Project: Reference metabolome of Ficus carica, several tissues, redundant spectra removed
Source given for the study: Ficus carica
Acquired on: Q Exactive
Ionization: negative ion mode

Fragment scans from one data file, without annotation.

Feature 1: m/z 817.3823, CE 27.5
Very strong [60-100%]: 59.0138. Strong [25-60%]: 141.0170. Medium [5-25%]: 61.9883 80.9651 277.2170 397.1349. Weak [0-5%]: 71.0138 142.0511 359.2212 437.1267.

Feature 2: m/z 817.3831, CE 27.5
Very strong [60-100%]: 59.0138. Strong [25-60%]: 141.0170. Medium [5-25%]: 61.9883 80.9650 277.2172 359.2192 397.1349. Weak [0-5%]: 71.0137 142.0508 415.1429.

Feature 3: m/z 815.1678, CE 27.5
Very strong [60-100%]: 201.0193. Medium [5-25%]: 202.0227 203.0350. Weak [0-5%]: 117.0348 159.0453 173.0246.

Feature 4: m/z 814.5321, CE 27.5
Very strong [60-100%]: 61.9883.

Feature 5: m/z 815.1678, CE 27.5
Very strong [60-100%]: 201.0193. Medium [5-25%]: 202.0227 203.0350. Weak [0-5%]: 117.0348 159.0453 173.0246.

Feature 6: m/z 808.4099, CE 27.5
Very strong [60-100%]: 61.9883. Medium [5-25%]: 183.1390 277.2172 723.4321 724.4365 808.4095. Weak [0-5%]: 82.9541.

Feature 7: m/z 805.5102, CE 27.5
Very strong [60-100%]: 291.1966. Medium [5-25%]: 121.1023 185.1183 277.2173 292.1999. Weak [0-5%]: 125.0972.

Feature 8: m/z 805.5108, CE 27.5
Very strong [60-100%]: 293.2124. Medium [5-25%]: 195.1392 223.1334 249.1109 253.0930 294.2155. Weak [0-5%]: 59.0137 80.9168 275.2016.

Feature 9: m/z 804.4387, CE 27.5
Very strong [60-100%]: 61.9883.

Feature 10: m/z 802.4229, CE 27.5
Very strong [60-100%]: 61.9883. Medium [5-25%]: 225.1134 739.4268 740.4305. Weak [0-5%]: 207.1024 243.1234.

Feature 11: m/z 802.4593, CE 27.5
Very strong [60-100%]: 61.9883.

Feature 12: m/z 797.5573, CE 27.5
Very strong [60-100%]: 309.2069 487.3427. Strong [25-60%]: 291.1968. Medium [5-25%]: 310.2098 488.3457. Weak [0-5%]: 61.9883 97.0293 165.1287 171.1026.
